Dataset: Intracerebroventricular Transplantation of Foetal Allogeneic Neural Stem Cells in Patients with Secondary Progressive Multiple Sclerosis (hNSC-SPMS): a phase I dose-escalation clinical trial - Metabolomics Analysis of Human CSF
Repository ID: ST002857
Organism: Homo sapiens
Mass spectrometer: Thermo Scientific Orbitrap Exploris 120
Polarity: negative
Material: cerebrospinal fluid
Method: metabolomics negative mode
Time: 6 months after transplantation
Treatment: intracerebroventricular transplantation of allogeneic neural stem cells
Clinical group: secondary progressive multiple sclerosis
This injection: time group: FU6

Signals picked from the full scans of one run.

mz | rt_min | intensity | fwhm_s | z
366.2498 | 3.09 | 1.2e5 | 8 | -
315.0819 | 3.09 | 8.8e4 | 4 | -
869.1648 | 3.09 | 7.3e4 | 6 | -
522.1372 | 3.09 | 3.6e5 | 6 | -
523.0624 | 3.09 | 2.0e5 | 1 | -
523.1335 | 3.09 | 1.9e5 | 6 | -
121.0295 | 3.09 | 8.4e4 | 11 | -
143.9914 | 3.09 | 7.5e4 | 8 | -
445.1392 | 3.10 | 4.6e5 | 2 | 1
166.0405 | 3.10 | 4.4e5 | 11 | -
149.0096 | 3.10 | 4.3e5 | 10 | -
533.3519 | 3.10 | 2.2e5 | 5 | -
804.1063 | 3.10 | 2.1e5 | 2 | -
745.1178 | 3.10 | 1.7e5 | 2 | 1
365.1640 | 3.10 | 1.5e5 | 7 | -
465.3074 | 3.10 | 1.2e5 | 5 | -
351.2028 | 3.10 | 1.1e5 | 10 | -
525.1120 | 3.10 | 1.0e5 | 10 | -
163.0400 | 3.10 | 7.9e4 | 6 | -
285.0832 | 3.10 | 7.0e4 | 11 | -
857.0931 | 3.10 | 1.3e6 | 2 | 1
157.1234 | 3.10 | 6.8e5 | 2 | -
155.0018 | 3.10 | 5.8e5 | 11 | -
821.1165 | 3.10 | 5.6e5 | 2 | 1
884.1120 | 3.10 | 2.4e5 | 2 | 1
701.5940 | 3.10 | 1.5e5 | 5 | -
611.3836 | 3.10 | 1.3e5 | 5 | 1
781.0938 | 3.10 | 1.1e5 | 2 | 1
377.2903 | 3.10 | 9.2e4 | 4 | -
357.0139 | 3.10 | 7.3e4 | 5 | -
129.0557 | 3.11 | 1.1e5 | 12 | -
278.1529 | 3.11 | 9.8e4 | 1 | -
372.2941 | 3.11 | 8.0e4 | 5 | -
171.1027 | 3.11 | 7.9e4 | 11 | -
392.3173 | 3.11 | 7.0e4 | 5 | -
385.1180 | 3.11 | 3.9e5 | 2 | -
371.0658 | 3.11 | 3.6e5 | 2 | 1
241.0390 | 3.11 | 1.9e5 | 2 | -
172.9579 | 3.11 | 8.7e4 | 4 | -
421.0948 | 3.11 | 8.4e4 | 1 | -
366.2217 | 3.11 | 8.2e4 | 7 | -
445.0848 | 3.12 | 1.3e6 | 2 | 1
224.0279 | 3.12 | 8.7e5 | 4 | 1
299.0265 | 3.12 | 7.8e5 | 2 | -
598.1307 | 3.12 | 2.6e5 | 2 | -
519.3907 | 3.12 | 1.8e5 | 12 | -
300.0256 | 3.12 | 1.7e5 | 2 | -
505.1058 | 3.12 | 1.5e5 | 2 | -
481.0615 | 3.12 | 1.2e5 | 2 | -
463.0959 | 3.12 | 9.8e4 | 2 | -
387.1150 | 3.12 | 7.1e4 | 2 | -
149.0608 | 3.12 | 7.1e4 | 5 | -
443.2599 | 3.12 | 6.7e4 | 4 | -
491.3590 | 3.12 | 3.0e5 | 1 | 1
389.0402 | 3.12 | 2.2e5 | 1 | -
467.3146 | 3.12 | 2.1e5 | 2 | -
93.0206 | 3.12 | 1.5e5 | 2 | -
447.0641 | 3.12 | 1.3e5 | 6 | 1
301.0233 | 3.12 | 1.0e5 | 4 | -
222.1248 | 3.12 | 7.9e4 | 10 | -
118.9269 | 3.13 | 1.3e6 | 11 | -
614.1254 | 3.13 | 7.0e5 | 2 | 1
551.1299 | 3.13 | 5.0e5 | 1 | 1
591.1001 | 3.13 | 3.0e5 | 2 | 1
521.1006 | 3.13 | 2.3e5 | 2 | -
519.1036 | 3.13 | 1.5e5 | 2 | 1
103.0401 | 3.13 | 1.3e5 | 5 | -
367.2699 | 3.13 | 8.0e4 | 5 | -
873.1429 | 3.13 | 1.3e5 | 1 | 1
599.5257 | 3.13 | 1.3e5 | 2 | 1
871.1438 | 3.13 | 1.0e5 | 2 | 1
799.0692 | 3.13 | 8.4e4 | 1 | 1
128.0353 | 3.13 | 6.7e4 | 11 | -
165.0194 | 3.14 | 1.7e5 | 11 | -
687.5786 | 3.14 | 9.2e4 | 2 | -
631.0784 | 3.14 | 8.7e5 | 2 | 1
729.6256 | 3.14 | 8.6e5 | 2 | 1
595.1019 | 3.14 | 8.6e5 | 2 | 1
337.2362 | 3.14 | 8.1e5 | 2 | 1
417.3406 | 3.14 | 6.3e5 | 5 | 1
510.3650 | 3.14 | 6.3e5 | 11 | -
277.0513 | 3.14 | 3.1e5 | 8 | -
368.2657 | 3.14 | 3.0e5 | 10 | -
419.1515 | 3.14 | 2.4e5 | 9 | -
658.0974 | 3.14 | 2.3e5 | 2 | 1
323.2205 | 3.14 | 1.6e5 | 3 | -
395.1508 | 3.14 | 1.3e5 | 2 | -
485.2711 | 3.14 | 1.0e5 | 5 | -
393.2960 | 3.14 | 9.9e4 | 8 | -
132.9002 | 3.14 | 9.8e4 | 11 | -
340.2104 | 3.14 | 9.4e4 | 2 | -
783.0736 | 3.14 | 8.2e4 | 2 | -
785.0710 | 3.14 | 7.6e4 | 2 | -
276.0538 | 3.14 | 6.8e4 | 8 | -
511.3585 | 3.14 | 7.4e5 | 12 | -
533.4552 | 3.14 | 7.2e5 | 2 | 1
275.0544 | 3.14 | 7.1e5 | 7 | -
495.3180 | 3.14 | 6.4e5 | 2 | 1
78.9189 | 3.14 | 5.1e5 | 2 | -
313.1917 | 3.14 | 3.5e5 | 2 | 1
161.9136 | 3.14 | 2.2e5 | 10 | -
561.4377 | 3.14 | 2.1e5 | 2 | 1
167.8367 | 3.14 | 1.6e5 | 10 | -
789.5923 | 3.14 | 1.6e5 | 2 | 1
291.2096 | 3.14 | 1.4e5 | 2 | -
807.6025 | 3.14 | 1.4e5 | 2 | 1
717.3566 | 3.14 | 1.3e5 | 3 | 1
505.0515 | 3.14 | 1.2e5 | 5 | -
897.8134 | 3.14 | 1.1e5 | 1 | 1
721.1279 | 3.14 | 9.6e4 | 3 | -
421.1484 | 3.14 | 9.1e4 | 5 | -
179.0350 | 3.14 | 7.9e4 | 8 | -
722.1283 | 3.14 | 7.8e4 | 4 | -
639.4148 | 3.14 | 7.3e4 | 2 | -
342.1776 | 3.14 | 6.8e4 | 8 | -
536.3810 | 3.15 | 2.0e5 | 11 | 1
301.2385 | 3.15 | 2.0e5 | 2 | -
169.8336 | 3.15 | 1.4e5 | 4 | -
613.5597 | 3.15 | 1.1e5 | 3 | 1
663.5057 | 3.15 | 1.1e5 | 2 | -
881.0836 | 3.15 | 1.1e5 | 2 | -
137.8919 | 3.15 | 9.8e4 | 6 | -
917.0603 | 3.15 | 9.1e4 | 2 | 1
158.8709 | 3.15 | 6.7e4 | 10 | -
734.0957 | 3.16 | 1.3e6 | 2 | 1
789.0355 | 3.16 | 5.3e5 | 2 | 1
927.3400 | 3.16 | 3.6e5 | 1 | 1
717.1052 | 3.16 | 2.4e5 | 1 | 1
311.2957 | 3.16 | 2.4e5 | 3 | 1
792.3768 | 3.16 | 9.8e4 | 2 | 1
882.0831 | 3.16 | 9.6e4 | 2 | 1
953.1227 | 3.16 | 8.3e4 | 8 | -
221.0669 | 3.16 | 7.5e4 | 11 | -
533.1837 | 3.16 | 6.8e4 | 1 | -
731.1209 | 3.16 | 9.9e5 | 1 | 1
792.0335 | 3.16 | 1.5e5 | 2 | -
157.1234 | 3.17 | 8.8e5 | 2 | -
955.1214 | 3.17 | 9.0e4 | 3 | 1
141.0170 | 3.17 | 1.2e6 | 4 | -
278.1529 | 3.17 | 1.3e5 | 2 | -
954.1237 | 3.17 | 8.7e4 | 3 | -
65.0145 | 3.18 | 8.3e5 | 1 | -
893.1561 | 3.18 | 7.0e5 | 3 | 1
929.1328 | 3.18 | 6.5e5 | 3 | 1
78.9189 | 3.18 | 5.3e5 | 2 | -
341.1740 | 3.18 | 4.8e5 | 9 | -
956.1511 | 3.18 | 1.9e5 | 2 | 1
343.1710 | 3.18 | 1.8e5 | 9 | -
392.3094 | 3.18 | 1.6e5 | 5 | -
372.2939 | 3.18 | 1.6e5 | 1 | -
425.1853 | 3.18 | 1.2e5 | 6 | -
171.8318 | 3.18 | 9.8e4 | 7 | -
516.3911 | 3.18 | 8.1e4 | 4 | -
329.2883 | 3.18 | 7.7e4 | 9 | -
535.4028 | 3.18 | 7.7e4 | 4 | -
517.1521 | 3.18 | 7.6e4 | 3 | -
391.1253 | 3.18 | 6.9e4 | 1 | -
595.1561 | 3.18 | 7.9e5 | 3 | 1
445.0848 | 3.18 | 6.6e5 | 4 | -
575.1052 | 3.18 | 2.7e5 | 5 | 1
581.1403 | 3.18 | 1.7e5 | 5 | -
180.0336 | 3.18 | 1.5e5 | 12 | -
447.0812 | 3.18 | 1.5e5 | 2 | -
599.1314 | 3.18 | 1.2e5 | 5 | -
160.9375 | 3.18 | 1.1e5 | 12 | -
803.1605 | 3.18 | 9.7e4 | 4 | 1
600.1277 | 3.18 | 8.5e4 | 3 | -
372.0655 | 3.18 | 8.2e4 | 2 | -
366.2221 | 3.18 | 8.0e4 | 4 | -
377.2365 | 3.19 | 3.5e5 | 2 | -
745.1184 | 3.19 | 3.3e5 | 3 | 1
755.6410 | 3.19 | 1.2e5 | 2 | 1
958.1502 | 3.19 | 1.1e5 | 3 | -
611.5441 | 3.19 | 7.3e5 | 2 | 1
363.2517 | 3.19 | 2.8e5 | 2 | 1
781.0945 | 3.19 | 2.6e5 | 2 | 1
596.1025 | 3.19 | 1.3e5 | 2 | -
808.1139 | 3.19 | 9.8e4 | 2 | 1
337.3113 | 3.20 | 2.1e5 | 3 | 1
655.0687 | 3.20 | 9.9e4 | 4 | 1
339.2071 | 3.20 | 9.3e4 | 2 | -
521.3337 | 3.20 | 9.2e4 | 2 | -
339.3268 | 3.20 | 3.3e5 | 3 | 1
449.2946 | 3.20 | 1.3e5 | 3 | -
103.0037 | 3.20 | 9.9e4 | 12 | -
581.0499 | 3.20 | 9.3e4 | 3 | 1
631.0785 | 3.21 | 1.0e6 | 2 | 1
305.1974 | 3.21 | 4.8e5 | 5 | -
658.0975 | 3.21 | 1.3e5 | 2 | 1
873.1433 | 3.21 | 7.2e4 | 4 | -
655.1230 | 3.21 | 7.5e5 | 1 | 1
365.2185 | 3.21 | 6.4e5 | 10 | -
857.0931 | 3.21 | 4.2e5 | 2 | 1
473.3852 | 3.21 | 2.0e5 | 6 | -
635.0724 | 3.21 | 1.7e5 | 2 | 1
822.1172 | 3.21 | 1.5e5 | 2 | 1
227.2017 | 3.21 | 1.0e5 | 5 | -
641.1070 | 3.21 | 9.1e4 | 1 | -
300.0259 | 3.21 | 8.8e4 | 2 | -
871.1444 | 3.22 | 8.4e4 | 4 | -
806.1049 | 3.22 | 7.9e4 | 4 | -
535.4125 | 3.22 | 7.7e4 | 5 | -
872.1451 | 3.22 | 7.6e4 | 4 | -
814.1398 | 3.22 | 7.5e4 | 2 | -
884.1124 | 3.22 | 7.4e4 | 2 | -
78.9189 | 3.22 | 4.8e5 | 7 | -
685.1155 | 3.22 | 2.5e5 | 3 | -
172.9577 | 3.22 | 6.7e4 | 1 | -
583.2567 | 3.23 | 8.3e4 | 1 | -
126.9359 | 3.23 | 7.0e4 | 14 | -
136.8632 | 3.23 | 3.0e5 | 8 | -
512.3619 | 3.23 | 2.1e5 | 12 | -
279.1636 | 3.23 | 1.1e5 | 1 | -
661.1257 | 3.23 | 8.3e4 | 2 | -
133.9917 | 3.23 | 7.2e4 | 11 | -
587.3393 | 3.24 | 8.4e5 | 2 | 1
377.0037 | 3.24 | 8.1e5 | 2 | 1
400.3069 | 3.24 | 7.2e5 | 2 | 1
730.0691 | 3.24 | 5.7e5 | 2 | -
639.5571 | 3.24 | 5.7e5 | 2 | 1
613.5413 | 3.24 | 4.7e5 | 2 | 1
677.5497 | 3.24 | 3.9e5 | 2 | 1
443.2420 | 3.24 | 3.3e5 | 2 | -
533.3518 | 3.24 | 2.9e5 | 4 | -
653.4591 | 3.24 | 2.2e5 | 2 | 1
569.3287 | 3.24 | 1.7e5 | 3 | 1
641.5731 | 3.24 | 1.6e5 | 2 | -
304.9642 | 3.24 | 1.6e5 | 2 | -
93.0206 | 3.24 | 1.6e5 | 8 | -
614.3580 | 3.24 | 1.4e5 | 2 | -
441.2630 | 3.24 | 1.3e5 | 12 | -
477.2889 | 3.24 | 1.1e5 | 1 | -
697.6354 | 3.24 | 1.1e5 | 1 | -
725.1252 | 3.24 | 9.9e4 | 1 | -
599.0599 | 3.24 | 9.8e4 | 1 | -
702.5969 | 3.24 | 9.3e4 | 3 | -
455.2317 | 3.24 | 8.9e4 | 1 | -
701.1640 | 3.24 | 8.3e4 | 2 | -
429.2132 | 3.24 | 7.7e4 | 2 | -
509.0644 | 3.24 | 4.9e5 | 2 | 1
657.1386 | 3.24 | 2.9e5 | 2 | 1
567.0882 | 3.24 | 1.8e5 | 2 | -
445.2390 | 3.24 | 1.4e5 | 3 | -
535.0983 | 3.24 | 8.6e4 | 1 | -
311.9814 | 3.24 | 7.3e4 | 2 | -
731.0667 | 3.25 | 9.4e5 | 2 | 1
669.1208 | 3.25 | 3.1e5 | 2 | -
731.1206 | 3.25 | 2.1e5 | 2 | -
717.1051 | 3.25 | 1.8e5 | 2 | -
746.1369 | 3.25 | 1.3e5 | 1 | -
437.0247 | 3.25 | 1.0e5 | 2 | -
597.0815 | 3.25 | 9.3e4 | 3 | -
729.0688 | 3.25 | 7.9e5 | 2 | -
789.0354 | 3.25 | 4.0e5 | 2 | 1
539.0935 | 3.25 | 1.7e5 | 2 | 1
379.0008 | 3.25 | 1.3e5 | 1 | -
269.2487 | 3.25 | 8.9e4 | 2 | -
343.1709 | 3.26 | 6.8e4 | 1 | -
284.2677 | 3.26 | 8.3e4 | 8 | -
681.2210 | 3.27 | 6.8e4 | 2 | -
132.8679 | 3.27 | 9.4e5 | 3 | -
216.8538 | 3.27 | 6.2e5 | 6 | -
256.8464 | 3.27 | 1.7e5 | 2 | -
174.8871 | 3.27 | 1.6e5 | 4 | -
687.1680 | 3.28 | 7.2e5 | 4 | -
857.0930 | 3.28 | 7.2e5 | 1 | 1
598.1160 | 3.28 | 6.2e5 | 4 | -
801.1080 | 3.28 | 2.9e5 | 4 | -
802.1090 | 3.28 | 2.6e5 | 4 | -
821.1163 | 3.28 | 2.0e5 | 1 | 1
641.1247 | 3.28 | 1.5e5 | 2 | -
114.9493 | 3.28 | 1.5e5 | 2 | -
765.1763 | 3.28 | 1.2e5 | 2 | -
884.1115 | 3.28 | 1.0e5 | 1 | -
797.1657 | 3.28 | 9.4e4 | 1 | -
804.1729 | 3.28 | 8.8e4 | 1 | -
266.1514 | 3.28 | 7.4e4 | 2 | -
92.0215 | 3.28 | 3.4e5 | 1 | -
807.1020 | 3.28 | 1.4e5 | 2 | -
159.9424 | 3.28 | 8.1e4 | 6 | -
958.1508 | 3.29 | 2.7e5 | 3 | 1
99.9258 | 3.29 | 2.3e5 | 6 | -
74.9907 | 3.29 | 9.1e5 | 1 | -
473.3851 | 3.29 | 2.4e5 | 2 | -
652.1591 | 3.29 | 2.3e5 | 2 | -
599.1147 | 3.29 | 2.2e5 | 2 | -
160.9375 | 3.29 | 1.6e5 | 8 | -
92.9280 | 3.30 | 2.6e5 | 2 | -
766.1748 | 3.30 | 1.5e5 | 2 | -
275.0543 | 3.30 | 1.1e6 | 2 | -
669.1750 | 3.30 | 5.1e5 | 2 | -
93.0014 | 3.30 | 5.0e5 | 2 | -
299.0264 | 3.30 | 3.7e5 | 2 | -
419.1513 | 3.30 | 3.1e5 | 2 | -
641.1073 | 3.30 | 2.7e5 | 2 | -
116.9725 | 3.30 | 2.6e5 | 2 | -
593.3734 | 3.30 | 2.1e5 | 3 | -
317.0548 | 3.30 | 1.7e5 | 1 | -
121.9440 | 3.30 | 1.5e5 | 1 | -
160.9115 | 3.30 | 1.1e5 | 5 | -
225.0620 | 3.31 | 1.4e6 | 2 | 1
141.0169 | 3.31 | 1.3e6 | 4 | -
387.0973 | 3.31 | 7.8e5 | 2 | 1
803.1062 | 3.31 | 7.7e5 | 4 | 1
669.1209 | 3.31 | 7.3e5 | 2 | 1
299.0986 | 3.31 | 6.2e5 | 2 | -
956.1518 | 3.31 | 5.2e5 | 3 | 1
277.0514 | 3.31 | 4.8e5 | 2 | -
639.1280 | 3.31 | 4.0e5 | 4 | 1
447.0645 | 3.31 | 3.8e5 | 2 | -
119.9470 | 3.31 | 3.5e5 | 2 | -
467.2867 | 3.31 | 3.2e5 | 5 | -
579.0701 | 3.31 | 3.1e5 | 2 | 1
688.1683 | 3.31 | 3.1e5 | 4 | -
359.0839 | 3.31 | 2.7e5 | 2 | -
365.1641 | 3.31 | 2.5e5 | 2 | -
316.0570 | 3.31 | 2.3e5 | 1 | -
701.5942 | 3.31 | 2.2e5 | 2 | -
448.0642 | 3.31 | 2.0e5 | 2 | -
243.0534 | 3.31 | 1.7e5 | 2 | -
112.9550 | 3.31 | 1.3e5 | 5 | -
132.8679 | 3.31 | 1.2e6 | 5 | -
126.9646 | 3.31 | 8.5e5 | 4 | -
795.1472 | 3.31 | 6.0e5 | 3 | 1
150.0091 | 3.31 | 5.9e5 | 2 | -
670.1753 | 3.31 | 5.3e5 | 2 | 1
136.8630 | 3.31 | 3.3e5 | 2 | -
125.9003 | 3.31 | 2.3e5 | 17 | -
599.5439 | 3.31 | 2.3e5 | 2 | -
351.2516 | 3.31 | 2.2e5 | 2 | -
736.1448 | 3.31 | 2.1e5 | 2 | -
94.9250 | 3.31 | 2.1e5 | 2 | -
161.9136 | 3.31 | 2.0e5 | 4 | -
653.1602 | 3.31 | 1.8e5 | 2 | -
201.9061 | 3.31 | 1.7e5 | 5 | -
115.0037 | 3.31 | 1.4e5 | 4 | -
735.1440 | 3.32 | 2.5e5 | 3 | -
686.1158 | 3.32 | 3.7e5 | 1 | -
685.1157 | 3.32 | 3.2e5 | 2 | -
723.0900 | 3.32 | 2.4e5 | 2 | -
133.9917 | 3.32 | 1.4e5 | 2 | -
656.1414 | 3.32 | 1.4e5 | 1 | -
449.0775 | 3.32 | 8.0e5 | 2 | -
581.1403 | 3.32 | 5.9e5 | 2 | 1
301.0057 | 3.32 | 5.2e5 | 2 | -
523.0621 | 3.32 | 3.7e5 | 2 | 1
463.0957 | 3.32 | 3.2e5 | 2 | 1
519.1034 | 3.32 | 2.9e5 | 2 | -
171.8318 | 3.32 | 1.1e5 | 3 | -
136.8630 | 3.33 | 2.7e5 | 1 | -
527.0880 | 3.33 | 2.1e5 | 1 | -
256.8463 | 3.33 | 1.4e5 | 2 | -
302.0053 | 3.33 | 1.3e5 | 1 | -
658.0972 | 3.33 | 2.8e5 | 4 | -
433.0664 | 3.33 | 2.7e5 | 3 | -
423.0741 | 3.33 | 1.3e5 | 1 | -
633.0752 | 3.34 | 9.4e5 | 4 | 1
595.1020 | 3.34 | 9.1e5 | 1 | 1
269.2486 | 3.34 | 5.1e5 | 4 | 1
659.0976 | 3.34 | 1.9e5 | 1 | -
441.2630 | 3.34 | 1.7e5 | 1 | -
660.0958 | 3.34 | 1.4e5 | 1 | -
879.0855 | 3.34 | 1.0e5 | 1 | -
365.2647 | 3.34 | 1.1e6 | 2 | -
375.2935 | 3.34 | 8.0e5 | 2 | -
136.8917 | 3.34 | 7.9e5 | 17 | -
126.9050 | 3.34 | 5.4e5 | 18 | -
587.3393 | 3.34 | 5.4e5 | 2 | -
824.1454 | 3.34 | 4.3e5 | 2 | 1
391.3059 | 3.34 | 3.0e5 | 2 | -
135.8948 | 3.34 | 2.6e5 | 5 | -
536.3809 | 3.34 | 1.9e5 | 4 | -
524.1119 | 3.34 | 1.4e5 | 3 | -
137.8919 | 3.34 | 1.3e5 | 2 | -
132.9002 | 3.34 | 1.3e5 | 2 | -
279.1636 | 3.34 | 8.5e4 | 5 | -
444.2448 | 3.34 | 7.1e4 | 4 | -
221.1215 | 3.35 | 3.7e5 | 2 | -
589.3357 | 3.35 | 2.1e5 | 4 | -
172.9579 | 3.35 | 1.2e5 | 1 | -
611.3292 | 3.35 | 7.9e4 | 1 | -
627.5570 | 3.35 | 2.5e5 | 2 | 1
397.2815 | 3.36 | 6.4e5 | 2 | -
613.5414 | 3.36 | 3.8e5 | 3 | -
477.2891 | 3.36 | 2.8e5 | 3 | 1
281.2487 | 3.36 | 1.4e5 | 3 | -
639.5572 | 3.36 | 1.1e5 | 2 | -
134.0346 | 3.36 | 7.9e4 | 3 | -
149.0609 | 3.36 | 7.3e4 | 5 | -
173.0455 | 3.36 | 7.2e4 | 2 | -
533.3518 | 3.36 | 2.9e5 | 3 | 1
683.5831 | 3.36 | 2.9e5 | 2 | 1
611.3837 | 3.36 | 1.2e5 | 3 | -
163.0400 | 3.36 | 1.1e5 | 2 | -
785.6701 | 3.36 | 8.7e4 | 3 | -
520.3932 | 3.36 | 7.5e4 | 5 | -
283.2642 | 3.36 | 1.2e6 | 2 | 1
641.5727 | 3.36 | 2.4e5 | 3 | 1
831.6931 | 3.36 | 1.4e5 | 1 | 1
873.6492 | 3.36 | 1.4e5 | 2 | -
